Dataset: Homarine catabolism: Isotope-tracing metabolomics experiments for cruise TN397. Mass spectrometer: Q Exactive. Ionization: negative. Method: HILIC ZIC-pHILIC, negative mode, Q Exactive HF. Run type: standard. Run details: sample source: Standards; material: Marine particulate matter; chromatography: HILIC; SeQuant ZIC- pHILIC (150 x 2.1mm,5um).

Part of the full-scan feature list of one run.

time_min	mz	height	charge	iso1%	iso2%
11.75	157.0863	4.0e4	-	-	-
11.79	138.0301	4.3e4	-	-	-
11.81	135.9442	1.7e5	-	-	-
11.81	245.0869	1.1e5	-	-	-
11.82	343.0641	1.1e5	-	-	-
11.82	383.0442	5.0e4	-	-	-
11.82	263.0979	4.4e4	-	-	-
11.82	80.0107	4.0e4	-	-	-
11.84	96.9686	4.3e5	-	-	-
11.84	221.9994	6.0e4	-	-	-
11.86	92.0325	4.0e4	-	-	-
11.87	127.0392	4.4e4	-	-	-
11.87	228.0698	4.3e4	-	-	-
11.87	157.0115	4.1e4	-	-	-
11.87	146.0352	4.1e4	-	-	-
11.92	195.9056	1.3e5	-	-	-
11.93	96.9764	2.9e5	-	-	-
11.93	232.9246	4.7e4	-	-	-
11.95	61.0046	7.1e4	-	-	-
11.95	77.9685	4.3e4	-	-	-
11.96	104.0343	1.8e5	-	-	-
11.96	213.0737	9.4e4	-	-	-
11.99	160.0509	6.3e4	-	-	-
11.99	144.0145	5.7e4	-	-	-
11.99	164.0824	5.3e4	-	-	-
12.01	131.0355	2.2e5	-	-	-
12.01	150.0666	1.4e5	-	-	-
12.01	61.0168	7.6e4	-	-	-
12.01	76.0028	7.0e4	-	-	-
12.01	187.0620	6.0e4	-	-	-
12.01	216.0890	4.6e4	-	-	-
12.01	127.0503	4.5e4	-	-	-
12.01	123.0191	4.5e4	-	-	-
12.01	139.0505	4.3e4	-	-	-
12.01	166.0616	4.3e4	-	-	-
12.02	110.0350	2.0e5	-	-	-
12.02	121.0286	2.0e5	-	-	-
12.02	108.0193	1.2e5	-	-	-
12.02	76.9869	9.8e4	-	-	-
12.02	80.0107	5.0e4	-	-	-
12.02	135.0668	4.5e4	-	-	-
12.02	167.0569	4.2e4	-	-	-
12.02	138.0301	4.1e4	-	-	-
12.06	129.0912	1.4e5	-	-	-
12.07	114.9331	1.0e5	-	-	-
12.09	96.9764	2.6e5	-	-	-
12.09	61.0043	6.6e4	-	-	-
12.09	91.0390	4.2e4	-	-	-
12.10	61.0270	9.4e4	-	-	-
12.10	355.0558	4.0e4	-	-	-
12.12	145.0513	3.4e5	-	-	-
12.12	134.0351	2.3e5	-	-	-
12.12	163.0619	2.2e5	-	-	-
12.12	136.0508	2.2e5	-	-	-
12.12	157.0513	1.6e5	-	-	-
12.12	177.0777	8.4e4	-	-	-
12.12	202.0732	5.7e4	-	-	-
12.12	133.0398	5.5e4	-	-	-
12.12	152.0459	5.3e4	-	-	-
12.12	119.0605	4.3e4	-	-	-
12.12	156.9426	4.2e4	-	-	-
12.12	161.0826	4.2e4	-	-	-
12.13	173.0452	1.2e5	-	-	-
12.13	66.0085	1.2e5	-	-	-
12.13	190.0731	6.0e4	-	-	-
12.13	135.0555	5.8e4	-	-	-
12.15	353.0601	4.6e5	1	13	-
12.15	363.0790	8.4e4	-	-	-
12.15	337.9066	5.9e4	-	-	-
12.16	184.0624	5.2e4	-	-	-
12.16	459.0456	4.8e4	-	-	-
12.18	174.9542	6.5e4	-	-	-
12.18	363.0913	4.4e4	-	-	-
12.19	176.0256	1.0e5	-	-	-
12.19	377.0864	5.4e4	-	-	-
12.21	306.0770	4.6e5	1	10	-
12.21	404.1051	1.1e5	-	-	-
12.22	214.0807	9.5e4	-	-	-
12.22	99.9247	8.3e4	-	-	-
12.22	135.9701	4.6e4	-	-	-
12.24	272.8838	4.7e4	-	-	-
12.24	134.8937	4.0e4	-	-	-
12.26	61.0271	9.1e4	-	-	-
12.26	192.9111	5.3e4	-	-	-
12.29	168.0243	1.2e5	-	-	-
12.29	128.0344	1.1e5	-	-	-
12.29	186.0255	8.6e4	-	-	-
12.29	117.0911	7.4e4	-	-	-
12.29	118.9259	6.6e4	-	-	-
12.30	131.0355	2.7e5	-	-	-
12.30	120.0557	2.6e5	-	-	-
12.30	122.0350	2.2e5	-	-	-
12.30	102.0550	1.6e5	-	-	-
12.30	160.0509	8.9e4	-	-	-
12.30	89.0134	7.5e4	-	-	-
12.30	98.0349	6.3e4	-	-	-
12.30	202.0731	5.7e4	-	-	-
12.30	150.0301	4.1e4	-	-	-
12.30	162.0779	4.0e4	-	-	-
12.32	161.0826	5.5e4	-	-	-
12.32	174.0667	4.3e4	-	-	-
12.32	61.0083	4.2e4	-	-	-
12.35	124.0064	1.7e5	-	-	-
12.35	206.0089	6.9e4	-	-	-
12.35	188.9823	4.2e4	-	-	-
12.36	61.0006	5.1e5	-	-	-
12.38	80.0107	4.5e4	-	-	-
12.38	228.0698	4.0e4	-	-	-
12.41	218.0672	5.2e4	-	-	-
12.42	203.0559	2.9e5	-	-	-
12.42	141.0549	5.8e4	-	-	-
12.42	135.0668	4.8e4	-	-	-
12.45	96.9764	2.3e5	-	-	-
12.45	113.0234	4.9e4	-	-	-
12.47	192.9720	4.0e4	-	-	-
12.48	98.0348	4.6e4	-	-	-
12.50	61.0270	8.0e4	-	-	-
12.50	268.0519	5.8e4	-	-	-
12.52	213.0737	7.4e4	-	-	-
12.52	129.0297	4.7e4	-	-	-
12.52	108.0386	4.7e4	-	-	-
12.53	244.0593	1.8e5	-	-	-
12.53	78.9579	1.2e5	-	-	-
12.53	269.0442	5.2e4	-	-	-
12.55	182.0584	2.0e5	-	-	-
12.55	185.0452	7.9e4	-	-	-
12.55	97.0648	5.3e4	-	-	-
12.55	133.0592	4.7e4	-	-	-
12.56	199.1701	5.5e4	-	-	-
12.56	138.0301	4.5e4	-	-	-
12.59	172.0097	8.8e4	-	-	-
12.59	112.0394	5.7e4	-	-	-
12.59	116.0344	4.7e4	-	-	-
12.61	88.0393	1.1e5	-	-	-
12.61	93.0003	6.1e4	-	-	-
12.61	150.0302	4.0e4	-	-	-
12.64	115.0027	4.7e4	-	-	-
12.64	127.0392	4.3e4	-	-	-
12.64	114.9352	4.1e4	-	-	-
12.67	122.0350	2.4e5	-	-	-
12.67	116.0245	9.6e4	-	-	-
12.67	160.0510	8.6e4	-	-	-
12.67	123.0190	6.9e4	-	-	-
12.67	185.0826	5.1e4	-	-	-
12.67	142.0402	4.2e4	-	-	-
12.68	61.0270	1.1e5	-	-	-
12.70	164.0824	4.1e4	-	-	-
12.72	169.0977	5.0e4	-	-	-
12.73	128.0344	5.3e4	-	-	-
12.75	61.0016	3.3e5	-	-	-
12.75	61.0047	6.4e4	-	-	-
12.76	183.0671	5.7e4	-	-	-
12.76	216.0891	4.1e4	-	-	-
12.78	133.0591	6.3e4	-	-	-
12.78	98.0349	5.2e4	-	-	-
12.78	156.9424	4.4e4	-	-	-
12.81	239.0166	3.5e5	-	-	-
12.81	161.0826	6.4e4	-	-	-
12.81	80.9157	4.8e4	-	-	-
12.81	241.0125	4.3e4	-	-	-
12.81	135.0303	4.2e4	-	-	-
12.81	174.0781	4.1e4	-	-	-
12.82	134.0464	4.1e5	-	-	-
12.82	122.0350	2.5e5	-	-	-
12.82	76.9869	2.4e5	-	-	-
12.82	271.1053	1.4e5	-	-	-
12.82	214.0806	9.1e4	-	-	-
12.82	171.1385	8.7e4	-	-	-
12.82	108.0557	7.5e4	-	-	-
12.82	202.0732	6.4e4	-	-	-
12.82	140.0457	6.3e4	-	-	-
12.82	110.0431	6.1e4	-	-	-
12.82	82.9599	5.7e4	-	-	-
12.82	184.0624	5.5e4	-	-	-
12.82	135.0555	5.4e4	-	-	-
12.84	213.0738	1.0e5	-	-	-
12.84	108.0386	4.4e4	-	-	-
12.91	61.0020	2.4e5	-	-	-
12.91	99.0076	2.3e5	-	-	-
12.94	61.0270	1.1e5	-	-	-
12.94	133.0397	5.7e4	-	-	-
12.96	103.9979	7.8e4	-	-	-
12.97	129.0912	1.5e5	-	-	-
12.97	134.9810	1.4e5	-	-	-
12.97	61.0168	1.3e5	-	-	-
12.97	61.0360	1.1e5	-	-	-
12.97	100.0030	5.0e4	-	-	-
12.99	228.0890	4.2e4	-	-	-
13.00	156.9986	4.4e5	-	-	-
13.00	172.9763	2.4e5	-	-	-
13.00	61.9982	1.4e5	-	-	-
13.00	61.0269	1.3e5	-	-	-
13.00	788.8960	8.3e4	-	-	-
13.00	138.0300	5.4e4	-	-	-
13.00	123.9246	4.6e4	-	-	-
13.02	66.0085	4.4e5	-	-	-
13.02	122.0350	3.4e5	-	-	-
13.02	163.0618	2.9e5	-	-	-
13.02	65.9974	2.3e5	-	-	-
13.02	99.0190	2.2e5	-	-	-
13.02	115.0391	1.7e5	-	-	-
13.02	108.0193	1.7e5	-	-	-
13.02	69.0083	1.6e5	-	-	-
13.02	125.0347	1.5e5	-	-	-
13.02	76.9869	1.4e5	-	-	-
13.02	84.0192	1.2e5	-	-	-
13.02	198.0783	1.1e5	-	-	-
13.02	134.0715	1.0e5	-	-	-
13.02	111.0190	9.9e4	-	-	-
13.02	161.0462	8.1e4	-	-	-
13.02	165.0777	5.9e4	-	-	-
13.02	115.0027	5.6e4	-	-	-
13.02	151.0392	5.6e4	-	-	-
13.04	111.0554	2.2e5	-	-	-
13.04	110.0350	2.2e5	-	-	-
13.04	116.6914	8.9e4	-	-	-
13.04	210.0593	8.3e4	-	-	-
13.04	117.3467	6.6e4	-	-	-
13.04	123.9690	4.6e4	-	-	-
13.05	61.1154	2.9e5	-	-	-
13.05	214.9897	1.0e5	-	-	-
13.05	61.0040	1.0e5	-	-	-
13.05	788.9341	8.6e4	-	-	-
13.07	139.0004	8.9e4	-	-	-
13.08	216.9445	1.0e5	-	-	-
13.10	226.9170	5.5e4	-	-	-
13.10	207.9530	4.6e4	-	-	-
13.11	267.0482	5.3e4	-	-	-
13.16	90.0087	2.2e5	-	-	-
13.16	184.9940	5.8e4	-	-	-
13.17	76.9869	1.7e5	-	-	-
13.17	61.0270	7.4e4	-	-	-
13.19	61.0012	3.5e5	-	-	-
13.24	61.0067	5.4e4	-	-	-
13.25	138.0301	4.9e4	-	-	-
13.25	150.0301	4.9e4	-	-	-
13.27	76.9869	1.7e5	-	-	-
13.27	146.0715	1.0e5	-	-	-
13.27	125.0347	7.9e4	-	-	-
13.27	137.0460	4.9e4	-	-	-
13.27	183.0671	4.6e4	-	-	-
13.27	174.0668	4.5e4	-	-	-
13.27	132.0194	4.3e4	-	-	-
13.28	98.0349	4.8e4	-	-	-
13.28	154.0614	4.0e4	-	-	-
13.30	61.0097	5.1e4	-	-	-
13.30	113.0235	4.3e4	-	-	-
13.33	93.0003	5.8e4	-	-	-
13.35	256.9468	5.3e4	-	-	-
13.35	207.9531	4.7e4	-	-	-
13.36	61.0168	1.4e5	-	-	-
13.36	214.0807	8.5e4	-	-	-
13.39	272.9245	5.2e4	-	-	-
13.39	91.0390	4.5e4	-	-	-
13.39	107.0370	4.5e4	-	-	-
13.41	117.0449	4.0e4	-	-	-
13.44	137.9397	7.9e4	-	-	-
13.44	174.0667	4.0e4	-	-	-
13.45	100.0029	5.0e4	-	-	-
13.45	134.8937	4.1e4	-	-	-
13.47	151.0393	4.3e4	-	-	-
13.50	291.1091	4.4e5	1	16	-
13.50	122.0350	2.5e5	-	-	-
13.50	127.0504	5.7e4	-	-	-
13.50	158.0465	4.1e4	-	-	-
13.52	61.0036	1.0e5	-	-	-
13.52	103.0026	6.7e4	-	-	-
13.53	98.9658	6.6e4	-	-	-
13.55	135.9443	1.8e5	-	-	-
13.55	96.9590	4.1e4	-	-	-
13.56	61.0272	1.1e5	-	-	-
13.61	214.0808	9.8e4	-	-	-
13.61	84.0273	4.9e4	-	-	-
13.61	80.0107	4.9e4	-	-	-
13.65	71.0127	1.7e5	-	-	-
13.67	61.0268	9.0e4	-	-	-
13.68	61.0021	2.7e5	-	-	-
13.70	259.0229	3.5e5	-	-	-
13.71	179.0571	4.0e4	-	-	-
13.73	152.0396	9.2e4	-	-	-
13.75	82.0287	4.3e5	-	-	-
13.75	122.0350	3.6e5	-	-	-
13.75	66.0085	3.5e5	-	-	-
13.75	137.0347	1.3e5	-	-	-
13.75	120.0193	1.1e5	-	-	-
13.75	104.0244	8.0e4	-	-	-
13.75	97.0033	6.0e4	-	-	-
13.75	158.0353	5.4e4	-	-	-
13.75	164.0823	5.2e4	-	-	-
13.75	115.0503	5.0e4	-	-	-
13.75	147.0303	4.5e4	-	-	-
13.75	228.0698	4.3e4	-	-	-
13.75	172.9936	4.3e4	-	-	-
13.75	188.0574	4.3e4	-	-	-
13.76	61.0271	8.5e4	-	-	-
13.78	137.0460	6.6e4	-	-	-
13.78	156.0560	5.9e4	-	-	-
13.78	158.0716	4.3e4	-	-	-
13.82	116.0244	1.2e5	-	-	-
13.82	213.0738	9.8e4	-	-	-
13.82	191.0935	6.6e4	-	-	-
13.82	162.0779	6.0e4	-	-	-
13.82	225.0894	5.6e4	-	-	-
13.82	99.0441	5.2e4	-	-	-
13.82	210.0784	5.0e4	-	-	-
13.82	142.0403	4.2e4	-	-	-
13.85	61.0271	7.2e4	-	-	-
13.88	214.0810	9.8e4	-	-	-
13.90	133.9843	1.4e5	-	-	-
13.90	150.9587	5.7e4	-	-	-
13.90	423.0312	4.5e4	-	-	-
13.93	61.0017	2.7e5	-	-	-
13.93	113.0234	5.6e4	-	-	-
13.93	199.1702	4.2e4	-	-	-
13.94	76.9869	3.6e5	-	-	-
13.94	122.0350	3.2e5	-	-	-
13.94	61.0262	8.3e4	-	-	-
13.94	200.0939	6.0e4	-	-	-
13.94	128.0344	5.5e4	-	-	-
13.94	94.0394	5.3e4	-	-	-
13.94	174.0780	5.2e4	-	-	-
13.94	116.0343	4.5e4	-	-	-
13.94	146.0545	4.4e4	-	-	-
13.96	107.0434	2.9e5	-	-	-
13.96	174.0668	6.6e4	-	-	-
13.96	107.0370	4.8e4	-	-	-
13.96	83.9931	4.2e4	-	-	-
13.99	61.0271	9.5e4	-	-	-
13.99	123.0191	7.1e4	-	-	-
13.99	151.0618	5.8e4	-	-	-
13.99	142.0402	5.6e4	-	-	-
13.99	157.0115	4.7e4	-	-	-
13.99	122.0715	4.6e4	-	-	-
14.02	289.1158	4.4e5	1	13	-
14.04	61.0030	1.1e5	-	-	-
14.04	311.0852	6.2e4	-	-	-
14.08	169.0976	4.4e4	-	-	-
14.13	122.0349	3.9e5	-	-	-
14.13	146.0546	5.1e4	-	-	-
14.13	148.0622	4.2e4	-	-	-
14.13	115.0292	4.1e4	-	-	-
14.14	214.0810	9.2e4	-	-	-
14.21	107.0370	4.4e4	-	-	-
14.21	204.0888	4.3e4	-	-	-
14.22	129.0912	1.4e5	-	-	-
14.22	222.9298	6.0e4	-	-	-
14.22	117.0911	4.3e4	-	-	-
14.22	154.0615	4.3e4	-	-	-
14.22	179.0570	4.1e4	-	-	-
14.24	173.0827	1.0e5	-	-	-
14.24	178.0617	6.7e4	-	-	-
14.24	193.0729	4.6e4	-	-	-
14.24	169.0977	4.2e4	-	-	-
14.25	113.0234	4.3e4	-	-	-
14.27	91.0390	5.7e4	-	-	-
14.27	156.9424	5.3e4	-	-	-
14.28	149.9620	5.9e4	-	-	-
14.28	82.9599	4.5e4	-	-	-
14.30	199.1702	4.8e4	-	-	-
14.31	103.9979	1.3e5	-	-	-
14.33	61.0018	2.9e5	-	-	-
14.33	191.9753	7.6e4	-	-	-
14.33	116.0344	4.3e4	-	-	-
14.34	213.0737	9.7e4	-	-	-
14.34	158.0717	6.8e4	-	-	-
14.34	146.0546	6.6e4	-	-	-
14.34	179.0570	6.3e4	-	-	-
14.34	169.0515	5.8e4	-	-	-
14.34	151.0617	5.4e4	-	-	-
14.38	93.0447	4.3e4	-	-	-
14.39	79.0290	6.1e4	-	-	-
14.41	107.0370	5.9e4	-	-	-
14.41	256.9469	5.8e4	-	-	-
14.41	94.0400	5.7e4	-	-	-
14.41	155.0355	4.4e4	-	-	-
14.41	117.0449	4.3e4	-	-	-
14.41	151.0506	4.2e4	-	-	-
14.42	122.0350	3.8e5	-	-	-
14.42	134.0351	3.1e5	-	-	-
14.42	148.0621	6.0e4	-	-	-
14.42	80.0107	4.1e4	-	-	-
14.42	134.0463	4.1e4	-	-	-
14.44	61.0020	2.8e5	-	-	-
14.44	93.0277	4.7e4	-	-	-
14.44	205.0729	4.3e4	-	-	-
14.45	207.9530	5.1e4	-	-	-
14.45	115.0139	4.3e4	-	-	-
14.47	151.0393	5.5e4	-	-	-
14.50	116.0344	4.6e4	-	-	-
14.53	208.9498	4.9e4	-	-	-
14.56	61.0058	5.2e4	-	-	-
14.56	176.0572	4.2e4	-	-	-
14.57	82.9599	5.2e4	-	-	-
14.57	85.0396	4.3e4	-	-	-
14.57	157.0115	4.1e4	-	-	-
14.59	165.0776	7.0e4	-	-	-
14.59	204.0887	5.5e4	-	-	-
14.59	172.0510	4.3e4	-	-	-
14.61	121.0398	1.6e5	-	-	-
14.61	107.0370	7.4e4	-	-	-
